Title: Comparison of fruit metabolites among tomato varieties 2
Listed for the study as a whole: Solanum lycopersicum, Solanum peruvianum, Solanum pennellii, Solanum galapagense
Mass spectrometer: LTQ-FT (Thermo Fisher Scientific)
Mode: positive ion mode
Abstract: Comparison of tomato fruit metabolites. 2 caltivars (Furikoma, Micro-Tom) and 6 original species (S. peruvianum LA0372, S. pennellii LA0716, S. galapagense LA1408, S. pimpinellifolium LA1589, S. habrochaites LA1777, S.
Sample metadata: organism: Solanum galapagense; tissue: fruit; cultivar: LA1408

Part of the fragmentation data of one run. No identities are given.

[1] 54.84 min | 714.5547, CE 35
[534.3401,22]
[552.3570,5]
[573.3318,23]
[696.2983,100]

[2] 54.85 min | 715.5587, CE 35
[320.8615,5]
[359.1906,5]
[534.4929,8]
[535.4147,15]
[553.1577,3]
[574.1345,22]
[574.8394,20]
[655.0826,4]
[669.5586,6]
[697.3553,100]
[706.6739,4]

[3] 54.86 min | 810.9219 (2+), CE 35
[665.7753,14]
[666.5372,14]
[680.1136,92]
[722.3578,12]
[723.1449,17]
[736.2880,100]
[736.9953,94]
[787.8456,23]
[788.6429,15]
[793.2054,17]
[1065.4160,11]
[1164.4755,32]
[1165.5630,23]
[1221.4578,16]

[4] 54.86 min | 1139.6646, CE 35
[1010.5378,4]
[1081.5297,100]
[1082.5872,4]
[1121.5605,39]

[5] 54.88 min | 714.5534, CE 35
[534.3937,27]
[573.4828,28]
[696.3374,100]

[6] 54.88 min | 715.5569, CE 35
[371.9049,8]
[416.7736,6]
[533.7891,4]
[535.2828,44]
[552.6104,5]
[567.1236,7]
[574.4050,65]
[668.9626,4]
[679.4813,4]
[692.0426,7]
[696.1760,3]
[697.3149,100]

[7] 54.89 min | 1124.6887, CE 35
[995.5851,6]
[1038.5846,4]
[1066.5361,100]
[1067.5507,3]
[1096.5618,3]
[1106.5944,23]

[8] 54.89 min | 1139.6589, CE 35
[1010.5564,4]
[1081.5873,100]
[1121.5854,39]

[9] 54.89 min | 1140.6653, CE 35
[1011.5623,3]
[1081.6150,37]
[1082.6035,100]
[1121.6797,14]
[1122.5798,38]

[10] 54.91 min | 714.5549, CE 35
[516.4589,5]
[534.3184,21]
[573.3936,24]
[696.3139,100]

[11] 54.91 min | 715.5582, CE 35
[363.1516,7]
[394.3918,5]
[415.2816,10]
[425.3114,6]
[473.2986,12]
[502.7796,7]
[534.6467,14]
[535.5635,32]
[547.1275,7]
[573.4189,9]
[574.4326,64]
[576.5465,5]
[697.3101,100]
[698.3107,4]

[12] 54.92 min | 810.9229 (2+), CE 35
[665.7593,8]
[680.0754,54]
[681.0084,6]
[722.2892,7]
[722.9348,8]
[736.5602,100]
[737.4470,8]
[787.8007,10]
[788.4423,9]
[793.1280,7]
[1065.4500,8]
[1164.4767,15]
[1165.5861,11]
[1221.5343,8]

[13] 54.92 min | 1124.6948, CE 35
[994.6907,4]
[995.6781,6]
[1038.5764,4]
[1065.6256,50]
[1066.5884,100]
[1096.6077,4]
[1105.6299,11]
[1106.6177,25]

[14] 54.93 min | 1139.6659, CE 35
[1010.5352,4]
[1053.6216,3]
[1081.5630,100]
[1082.5305,3]
[1121.5366,37]

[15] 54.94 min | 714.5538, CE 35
[534.3515,26]
[552.1734,4]
[573.4720,28]
[695.6208,3]
[696.3118,100]

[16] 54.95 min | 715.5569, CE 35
[503.3461,5]
[534.2579,4]
[535.4660,27]
[552.9452,13]
[553.5671,9]
[571.1902,7]
[573.5453,13]
[574.5402,47]
[615.1840,6]
[670.2932,6]
[696.7307,39]
[697.4207,100]
[698.3526,8]
[700.1746,7]

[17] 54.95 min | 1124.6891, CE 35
[995.5554,8]
[1038.7410,3]
[1065.6852,23]
[1066.5981,100]
[1067.6227,5]
[1096.7286,4]
[1105.7852,5]
[1106.6080,24]

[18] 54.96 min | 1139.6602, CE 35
[1010.5127,5]
[1081.5687,100]
[1121.5415,38]

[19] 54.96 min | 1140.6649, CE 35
[1011.6111,4]
[1054.6035,3]
[1081.6956,58]
[1082.6198,100]
[1083.5431,3]
[1112.6168,4]
[1121.5889,16]
[1122.5602,45]

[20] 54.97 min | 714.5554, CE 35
[534.3458,22]
[548.9543,4]
[552.0922,4]
[573.4860,29]
[696.3250,100]
[697.1066,4]

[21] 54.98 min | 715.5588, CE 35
[419.1754,4]
[505.6062,3]
[512.6251,5]
[534.2905,7]
[535.3717,25]
[553.1464,5]
[573.8313,7]
[574.4868,40]
[696.5993,27]
[697.3455,100]
[707.0659,4]

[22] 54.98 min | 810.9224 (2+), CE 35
[666.0623,25]
[679.8343,51]
[680.4922,54]
[722.6457,27]
[736.3244,100]
[736.9830,98]
[788.0568,32]
[793.0869,18]
[994.3565,8]
[1065.4829,14]
[1164.4825,35]
[1165.5138,19]
[1221.4792,15]
[1222.5137,11]

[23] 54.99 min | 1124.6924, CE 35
[995.5494,7]
[1038.5903,5]
[1066.0312,35]
[1066.6505,100]
[1067.6284,4]
[1096.6804,4]
[1106.0203,4]
[1106.6555,29]

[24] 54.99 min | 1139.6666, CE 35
[1010.5004,5]
[1053.5231,3]
[1081.5571,100]
[1082.6848,3]
[1121.6010,39]

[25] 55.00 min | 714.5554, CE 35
[516.6160,4]
[534.3727,23]
[552.1843,3]
[573.4072,36]
[696.3964,100]
[705.0103,3]

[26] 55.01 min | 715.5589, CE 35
[498.5751,4]
[504.4715,6]
[505.4604,10]
[534.5125,8]
[535.4036,8]
[539.5930,4]
[553.2443,4]
[573.8102,20]
[574.5490,70]
[599.3614,5]
[641.0571,6]
[696.6157,10]
[697.3248,100]
[698.2554,7]

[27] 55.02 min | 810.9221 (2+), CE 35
[666.0595,15]
[680.0740,52]
[681.0041,4]
[722.5655,20]
[736.5485,100]
[737.5148,7]
[787.8242,10]
[788.6451,10]
[793.1320,8]
[994.4196,4]
[1065.4672,8]
[1164.4218,19]
[1165.4900,9]
[1221.5427,7]

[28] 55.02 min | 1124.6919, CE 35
[994.5450,3]
[995.5618,7]
[1065.5823,39]
[1066.5979,100]
[1067.6122,3]
[1096.6771,4]
[1105.5876,7]
[1106.6011,26]

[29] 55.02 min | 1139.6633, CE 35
[1010.4694,4]
[1053.5015,3]
[1081.5476,100]
[1082.5397,4]
[1121.5612,35]

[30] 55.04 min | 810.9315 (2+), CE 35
[666.0556,20]
[679.7709,56]
[680.4771,45]
[722.3256,13]
[723.0872,12]
[736.2578,100]
[736.9816,83]
[787.8531,19]
[788.5140,15]
[793.2215,12]
[1065.4923,11]
[1164.4857,29]
[1165.4619,15]
[1221.5967,12]

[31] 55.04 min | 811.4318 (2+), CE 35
[666.1959,12]
[679.8427,9]
[680.4595,55]
[722.9172,13]
[736.7882,100]
[737.5671,24]
[788.5165,21]
[793.6248,8]
[1065.5508,5]
[1066.4985,7]
[1164.5193,6]
[1165.5287,16]
[1221.8774,4]
[1222.6901,6]

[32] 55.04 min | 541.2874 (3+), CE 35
[491.3431,13]
[497.9568,3]
[509.7470,9]
[525.7852,7]
[680.1018,5]
[736.5567,100]
[737.4229,4]

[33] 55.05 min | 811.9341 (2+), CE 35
[666.6190,16]
[679.7817,10]
[680.6069,59]
[681.4601,12]
[723.2939,16]
[736.7788,39]
[737.4744,100]
[788.8233,24]
[789.5148,10]
[794.0898,14]
[1067.4822,9]
[1165.4648,12]
[1166.5287,20]
[1223.6101,7]

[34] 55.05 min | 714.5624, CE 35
[294.2352,45]
[335.1509,100]
[337.3604,31]
[503.0414,43]
[554.7027,69]
[573.7823,28]
[639.1295,59]
[639.9713,38]
[653.4421,26]
[669.9348,25]
[671.9676,36]
[681.8814,28]
[705.5824,77]
[706.3753,30]

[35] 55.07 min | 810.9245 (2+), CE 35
[666.0278,23]
[680.0325,84]
[680.9349,12]
[722.5792,24]
[728.0298,7]
[736.3881,100]
[737.0121,80]
[788.0447,36]
[793.4588,17]
[1065.4421,12]
[1164.4873,30]
[1165.5134,17]
[1221.5052,13]
[1222.5535,10]

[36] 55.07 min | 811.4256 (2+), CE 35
[666.2211,11]
[679.8419,8]
[680.4670,46]
[723.1819,10]
[728.2032,5]
[736.9317,100]
[737.8896,7]
[788.4471,22]
[793.3086,6]
[794.0466,5]
[1066.4778,6]
[1164.4995,7]
[1165.5671,17]
[1222.5498,7]

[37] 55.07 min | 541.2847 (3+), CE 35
[491.3839,13]
[509.7554,10]
[525.8089,4]
[680.0344,6]
[736.6061,100]

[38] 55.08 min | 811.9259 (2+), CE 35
[666.3015,15]
[667.0053,12]
[680.1796,26]
[680.7845,41]
[681.4178,10]
[723.2812,15]
[736.6910,42]
[737.3521,100]
[738.0116,21]
[788.7946,23]
[794.1194,13]
[1066.5474,10]
[1165.5740,15]
[1166.4626,16]

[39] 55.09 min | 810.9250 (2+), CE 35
[666.1170,14]
[680.0680,46]
[680.8983,5]
[722.7319,12]
[736.7336,100]
[788.0392,22]
[792.7604,6]
[793.6271,7]
[994.3422,5]
[1065.4940,7]
[1066.5570,6]
[1164.4656,16]
[1165.5398,10]
[1221.5049,7]

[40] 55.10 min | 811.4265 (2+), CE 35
[666.1558,13]
[680.2400,57]
[681.0620,15]
[722.8351,12]
[727.8918,6]
[736.7534,100]
[737.4711,36]
[788.3352,18]
[788.9504,5]
[793.6345,12]
[1066.4292,9]
[1164.4973,10]
[1165.4829,26]
[1222.6255,10]

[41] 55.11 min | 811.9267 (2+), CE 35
[666.1600,7]
[666.8391,12]
[680.3018,38]
[680.9984,44]
[723.5071,16]
[728.4785,6]
[736.8447,68]
[737.5352,100]
[788.9853,36]
[794.5126,8]
[1067.4570,7]
[1165.5228,14]
[1166.4879,19]
[1223.5222,10]

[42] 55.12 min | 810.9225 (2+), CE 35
[666.0549,23]
[680.0363,81]
[681.0336,11]
[722.3333,14]
[723.1004,12]
[727.6469,9]
[736.2768,100]
[736.9770,88]
[788.0673,32]
[793.1971,14]
[1065.4484,10]
[1164.5239,28]
[1165.5413,22]
[1221.4807,12]

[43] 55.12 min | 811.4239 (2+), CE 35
[666.3003,12]
[680.2531,47]
[681.0339,13]
[722.9203,16]
[728.0893,6]
[736.3511,17]
[736.9737,100]
[788.3094,15]
[789.1010,6]
[793.5957,10]
[1066.4138,9]
[1164.6338,10]
[1165.5527,17]
[1222.5442,8]

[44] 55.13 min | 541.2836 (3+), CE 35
[491.3146,14]
[497.8391,3]
[509.7450,8]
[525.5019,7]
[736.5086,100]
[737.4066,4]

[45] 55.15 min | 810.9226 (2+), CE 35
[666.0419,23]
[680.0330,88]
[680.9864,6]
[722.5501,17]
[727.6808,7]
[736.2973,100]
[736.9623,86]
[788.1071,35]
[793.1682,13]
[1065.4475,13]
[1164.5288,28]
[1165.5077,16]
[1221.4529,12]
[1222.5059,7]

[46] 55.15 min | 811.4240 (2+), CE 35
[666.6177,17]
[680.0057,23]
[680.6080,43]
[722.9423,16]
[728.1464,10]
[736.7717,100]
[737.4737,37]
[788.5154,24]
[794.0073,8]
[1066.4969,7]
[1164.4868,8]
[1165.5042,19]
[1166.5568,6]
[1222.5321,9]

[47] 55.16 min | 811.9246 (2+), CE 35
[666.1999,7]
[666.9382,10]
[680.1342,23]
[680.9805,43]
[723.0978,15]
[736.7001,30]
[737.4564,100]
[788.9811,25]
[794.1149,13]
[1066.4901,5]
[1067.5703,6]
[1165.5471,11]
[1166.5686,15]
[1223.5291,7]

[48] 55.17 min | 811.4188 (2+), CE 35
[666.1956,14]
[680.4039,62]
[723.0161,13]
[727.9286,5]
[736.8365,100]
[737.5324,25]
[788.5055,23]
[793.7540,9]
[802.1655,5]
[1066.4928,7]
[1164.6279,10]
[1165.5575,18]
[1166.5439,5]
[1222.4563,10]

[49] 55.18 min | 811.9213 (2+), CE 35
[666.2211,8]
[666.9860,14]
[680.1727,21]
[680.9518,53]
[723.2341,18]
[736.8820,67]
[737.5642,100]
[788.9478,30]
[794.1501,10]
[1164.4863,6]
[1165.5327,14]
[1166.5629,18]
[1222.5022,6]
[1223.5840,6]

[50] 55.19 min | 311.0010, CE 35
[176.9869,4]
[203.0034,7]
[204.0378,6]
[205.0020,12]
[209.0570,6]
[210.0984,7]
[245.0393,31]
[246.0225,8]
[247.0392,63]
[248.0551,8]
[267.9578,13]
[268.9352,37]
[281.9106,9]
[282.9522,100]

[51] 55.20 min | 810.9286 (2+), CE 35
[666.1023,11]
[679.8455,29]
[680.5599,22]
[722.3145,8]
[736.5485,100]
[737.3863,13]
[787.9609,17]
[788.7704,6]
[793.1697,8]
[1065.4589,7]
[1164.5649,17]
[1165.5479,9]
[1221.4492,6]
[1222.5669,5]

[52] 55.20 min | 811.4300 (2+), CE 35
[666.1384,9]
[680.2026,36]
[680.9376,15]
[722.9450,13]
[728.2285,6]
[736.8951,100]
[737.9401,7]
[788.2559,13]
[793.6844,10]
[1066.4091,6]
[1164.5503,5]
[1165.5697,15]
[1166.6670,5]
[1222.5566,6]

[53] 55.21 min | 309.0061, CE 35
[174.9939,4]
[176.0033,5]
[202.0832,9]
[203.0616,23]
[209.1606,8]
[210.1992,10]
[244.0161,10]
[245.0648,92]
[246.0709,14]
[265.9095,13]
[266.9737,35]
[279.9280,8]
[280.9644,100]

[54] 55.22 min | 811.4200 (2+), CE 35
[666.2391,15]
[680.2366,55]
[681.0064,16]
[722.7626,16]
[736.7933,100]
[737.4696,34]
[788.2290,15]
[788.9625,11]
[793.5687,12]
[1066.5420,7]
[1164.5813,9]
[1165.5291,20]
[1166.5059,8]
[1222.5669,8]

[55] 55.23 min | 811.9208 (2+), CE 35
[666.2176,11]
[666.9943,13]
[680.1540,29]
[680.9751,52]
[723.2479,21]
[736.9210,64]
[737.5419,100]
[789.0714,34]
[793.7000,7]
[794.3665,11]
[1067.3735,7]
[1164.5293,7]
[1165.5569,14]
[1166.5488,15]

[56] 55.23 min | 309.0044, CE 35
[175.0546,5]
[176.0495,5]
[201.9560,12]
[202.9672,24]
[209.1069,7]
[210.1796,9]
[244.0051,11]
[245.0652,94]
[246.1623,14]
[265.9582,11]
[266.9671,35]
[280.1503,12]
[280.9825,100]

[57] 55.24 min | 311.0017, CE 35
[202.9786,7]
[203.9961,7]
[205.0218,14]
[209.1788,5]
[210.1614,8]
[244.2342,5]
[245.1726,30]
[246.1369,13]
[247.0861,67]
[248.1693,10]
[267.9437,12]
[268.9263,38]
[282.1735,13]
[283.0708,100]

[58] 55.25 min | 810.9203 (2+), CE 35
[665.8472,9]
[666.4971,6]
[679.7834,27]
[680.4564,23]
[722.5794,12]
[736.5613,100]
[737.4313,7]
[787.8301,9]
[788.6547,10]
[793.1966,7]
[1065.4377,7]
[1164.5261,16]
[1165.5364,9]
[1221.4752,7]

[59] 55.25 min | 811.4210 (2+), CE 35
[666.5707,18]
[679.8549,13]
[680.5070,55]
[722.7786,14]
[728.0898,7]
[736.7682,100]
[737.4691,33]
[788.4939,26]
[793.6068,11]
[1066.4646,6]
[1164.7020,9]
[1165.5778,19]
[1166.5165,6]
[1222.4999,7]

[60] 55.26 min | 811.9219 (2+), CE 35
[666.0186,7]
[666.7648,10]
[680.5848,60]
[681.4169,13]
[723.5363,13]
[728.5932,9]
[736.8397,52]
[737.5261,100]
[788.9921,30]
[794.1894,12]
[1067.5132,8]
[1164.5786,7]
[1165.4838,14]
[1166.5332,16]

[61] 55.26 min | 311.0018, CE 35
[201.9941,4]
[203.0233,7]
[204.0939,6]
[204.9800,12]
[209.1390,6]
[210.1348,5]
[245.0110,26]
[246.0997,14]
[247.0392,57]
[248.1490,7]
[267.9575,15]
[268.9376,41]
[281.9240,9]
[282.9550,100]

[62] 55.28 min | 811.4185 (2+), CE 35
[666.2683,9]
[679.7585,9]
[680.5698,43]
[722.7770,10]
[723.4765,5]
[736.9108,100]
[737.8455,7]
[788.5293,18]
[793.6494,10]
[1065.3671,4]
[1066.3020,5]
[1164.5868,6]
[1165.5483,16]
[1222.5881,7]

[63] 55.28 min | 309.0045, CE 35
[175.0874,5]
[176.0075,8]
[202.0118,12]
[203.0509,22]
[209.0999,9]
[210.2023,9]
[244.1511,12]
[245.0811,91]
[246.0557,12]
[266.0023,13]
[266.9511,34]
[280.1448,12]
[281.0408,100]

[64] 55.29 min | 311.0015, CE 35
[202.1014,5]
[202.9887,5]
[204.0498,7]
[205.0396,14]
[209.0713,4]
[210.2342,7]
[245.0929,33]
[246.0805,11]
[247.0632,69]
[248.1641,9]
[268.0024,13]
[269.0486,37]
[282.2119,12]
[283.0336,100]

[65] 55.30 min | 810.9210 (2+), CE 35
[665.7266,9]
[666.3849,8]
[680.1115,53]
[722.3570,9]
[723.0208,7]
[727.6419,5]
[736.5830,100]
[737.4665,8]
[788.0679,21]
[793.1314,10]
[1065.4307,8]
[1164.5557,16]
[1165.5941,10]
[1221.4935,6]

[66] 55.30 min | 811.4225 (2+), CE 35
[666.2429,14]
[680.2676,48]
[681.0107,17]
[722.7664,18]
[736.7507,100]
[737.4733,32]
[788.5183,22]
[793.6685,11]
[802.0328,6]
[1066.5432,8]
[1164.4712,7]
[1165.5063,17]
[1166.4365,7]
[1222.5748,9]

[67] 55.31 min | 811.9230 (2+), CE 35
[666.1077,8]
[666.8868,12]
[679.7732,9]
[680.6981,60]
[681.4369,13]
[723.2542,16]
[728.6144,9]
[736.7825,52]
[737.5356,100]
[788.7687,18]
[789.4611,8]
[794.1285,13]
[1165.4971,13]
[1166.4772,16]

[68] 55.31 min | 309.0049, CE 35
[175.0361,4]
[176.0881,5]
[181.0752,3]
[202.0040,14]
[203.0028,22]
[209.0961,9]
[210.2049,10]
[244.0109,7]
[245.0583,98]
[246.1487,15]
[265.9244,12]
[266.9288,38]
[279.9821,12]
[281.0117,100]

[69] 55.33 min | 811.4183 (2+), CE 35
[666.2830,14]
[680.2155,50]
[681.0357,14]
[723.0142,18]
[736.7854,100]
[737.5202,39]
[788.3068,17]
[789.0540,12]
[793.6170,11]
[1066.5491,6]
[1164.5508,8]
[1165.5364,21]
[1166.5659,5]
[1222.6290,7]

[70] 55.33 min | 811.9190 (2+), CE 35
[666.5829,14]
[679.9592,11]
[680.6674,41]
[681.4467,12]
[723.4560,15]
[736.6705,31]
[737.4449,100]
[788.8188,21]
[794.2755,12]
[1066.5580,7]
[1164.5342,6]
[1165.5547,12]
[1166.4822,15]
[1223.6187,7]

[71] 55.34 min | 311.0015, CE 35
[203.0014,7]
[204.0005,8]
[205.0999,12]
[209.0395,7]
[210.1307,7]
[244.0296,3]
[245.0146,30]
[246.0952,11]
[247.0251,52]
[248.0211,8]
[267.9202,14]
[269.0056,35]
[281.9011,10]
[282.9477,100]

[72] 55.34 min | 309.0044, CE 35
[174.9282,4]
[176.1037,4]
[202.0918,12]
[202.9904,20]
[209.1033,10]
[210.0748,10]
[244.0948,11]
[245.0684,87]
[246.1357,15]
[265.8986,14]
[266.9306,39]
[279.9639,11]
[281.0195,100]

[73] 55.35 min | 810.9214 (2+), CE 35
[666.0415,24]
[680.1469,98]
[722.4095,13]
[723.0510,10]
[736.3205,100]
[736.9493,92]
[788.0863,26]
[793.0935,12]
[994.3934,8]
[1065.4641,11]
[1164.4634,31]
[1165.4559,16]
[1221.4440,13]
[1222.4650,11]

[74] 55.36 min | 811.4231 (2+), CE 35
[666.1901,13]
[666.9639,5]
[680.3598,56]
[722.9886,17]
[736.7914,100]
[737.4584,29]
[788.5053,19]
[793.3931,5]
[793.9943,11]
[1066.4944,7]
[1164.5408,8]
[1165.5547,17]
[1166.5901,7]
[1222.5902,7]

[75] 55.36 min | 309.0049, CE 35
[175.0370,6]
[176.0477,6]
[181.1046,4]
[202.0514,13]
[202.9850,21]
[209.1215,10]
[210.0983,10]
[244.2310,12]
[245.0768,85]
[246.1885,13]
[265.9326,12]
[266.9943,37]
[280.0546,11]
[281.0276,100]

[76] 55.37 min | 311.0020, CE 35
[202.9703,7]
[204.1009,8]
[205.0087,16]
[209.0712,5]
[210.1494,8]
[244.1152,3]
[245.0658,32]
[246.1669,15]
[247.0465,56]
[248.0402,8]
[267.9943,12]
[268.9450,38]
[282.2427,15]
[283.0515,100]

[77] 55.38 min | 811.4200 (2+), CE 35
[666.2092,16]
[680.2016,55]
[680.9426,21]
[722.7513,16]
[736.7850,100]
[737.4793,42]
[788.4799,29]
[793.3607,7]
[794.1538,7]
[1066.4489,9]
[1164.4594,11]
[1165.4865,21]
[1166.5903,7]
[1222.5396,11]

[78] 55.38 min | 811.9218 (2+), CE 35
[666.1240,5]
[666.9194,10]
[680.2459,22]
[680.9724,38]
[723.1201,13]
[736.6602,31]
[737.4880,100]
[788.9372,23]
[794.2248,12]
[1067.4817,4]
[1165.5405,11]
[1166.5396,12]
[1222.5317,5]
[1223.5337,6]

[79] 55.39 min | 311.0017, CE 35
[178.1136,4]
[202.9857,6]
[204.0375,6]
[205.0686,13]
[209.0265,6]
[210.1033,6]
[245.0621,31]
[246.0164,10]
[247.0304,61]
[248.0922,10]
[267.9539,13]
[268.9604,32]
[281.9885,9]
[282.9980,100]

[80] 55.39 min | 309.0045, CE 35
[175.0296,4]
[176.0698,5]
[202.0187,10]
[203.0870,17]
[209.0596,9]
[210.0927,7]
[244.2385,12]
[245.0375,83]
[246.0267,12]
[265.9365,11]
[266.9434,37]
[280.0046,9]
[280.9818,100]
[282.0161,3]

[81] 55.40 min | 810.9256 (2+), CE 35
[665.8307,20]
[666.5185,8]
[679.8381,50]
[680.4968,38]
[722.5597,23]
[727.8731,10]
[736.3139,100]
[737.0447,88]
[788.0516,30]
[793.1502,13]
[1065.4355,12]
[1164.5681,27]
[1165.5558,15]
[1221.4893,11]

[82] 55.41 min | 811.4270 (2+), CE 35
[666.5045,14]
[680.3989,58]
[722.9756,16]
[728.1006,8]
[736.7230,100]
[737.5346,38]
[788.5068,21]
[793.7254,10]
[1066.5237,7]
[1164.5446,10]
[1165.5946,16]
[1166.4802,5]
[1221.5000,5]
[1222.5034,7]

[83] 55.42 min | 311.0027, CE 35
[201.9230,3]
[203.0206,6]
[203.9561,6]
[205.0509,13]
[209.1026,5]
[210.1450,8]
[245.0067,27]
[246.0772,10]
[247.0690,62]
[248.1539,9]
[267.9287,14]
[268.9028,37]
[281.9444,9]
[282.9693,100]

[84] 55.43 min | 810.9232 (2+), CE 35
[666.0916,14]
[679.8758,33]
[680.5154,21]
[722.5851,12]
[736.5378,100]
[737.4482,7]
[788.0671,16]
[793.1371,7]
[994.3843,5]
[1065.3923,7]
[1164.4556,17]
[1165.4630,9]
[1221.4669,6]
[1222.5579,5]

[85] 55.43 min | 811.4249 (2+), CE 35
[666.4037,17]
[680.3753,68]
[722.9971,20]
[736.8137,100]
[737.4883,34]
[788.4922,23]
[793.2979,6]
[794.0707,6]
[1065.4766,5]
[1066.4658,7]
[1164.5352,9]
[1165.5056,22]
[1166.5251,6]
[1222.5356,9]

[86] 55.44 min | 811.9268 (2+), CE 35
[666.1838,10]
[666.9896,17]
[680.1902,30]
[680.9236,55]
[723.5181,18]
[736.8812,81]
[737.5261,100]
[788.9666,35]
[794.1006,18]
[1164.4846,8]
[1165.6206,17]
[1166.5259,17]
[1222.5684,8]
[1223.5476,11]

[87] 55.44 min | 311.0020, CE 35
[202.1145,5]
[202.9805,7]
[204.0079,8]
[205.0613,14]
[209.0471,5]
[210.1420,4]
[245.0336,28]
[246.1684,15]
[247.0452,54]
[248.0977,10]
[267.8958,12]
[268.8901,41]
[282.1350,13]
[283.0367,100]

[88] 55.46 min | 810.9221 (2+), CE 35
[666.0713,22]
[680.0223,83]
[680.9619,9]
[722.5728,18]
[736.3210,100]
[736.9731,92]
[788.0793,35]
[793.5883,11]
[801.5867,8]
[994.3643,8]
[1065.4569,12]
[1164.5422,25]
[1165.5334,18]
[1221.4746,11]

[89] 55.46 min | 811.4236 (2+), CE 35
[666.2178,11]
[680.2175,48]
[681.0090,12]
[722.8318,14]
[736.7775,100]
[737.4990,19]
[788.2715,19]
[789.0864,8]
[793.6041,9]
[1066.4755,7]
[1164.5002,10]
[1165.5183,14]
[1166.5270,5]
[1222.5350,7]

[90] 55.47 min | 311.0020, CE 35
[202.0980,4]
[203.0756,7]
[204.0399,6]
[205.0186,13]
[209.1224,5]
[210.0613,5]
[245.0677,28]
[246.1429,11]
[247.0341,53]
[248.0892,7]
[268.0344,14]
[268.9677,33]
[282.1030,11]
[283.0161,100]

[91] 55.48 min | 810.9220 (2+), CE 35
[665.9750,27]
[680.0184,86]
[680.8421,11]
[722.6404,19]
[727.7326,7]
[736.3045,100]
[736.9728,97]
[788.0657,38]
[793.6874,11]
[1065.4275,13]
[1164.5107,22]
[1165.5941,14]
[1221.4825,12]
[1222.5553,7]
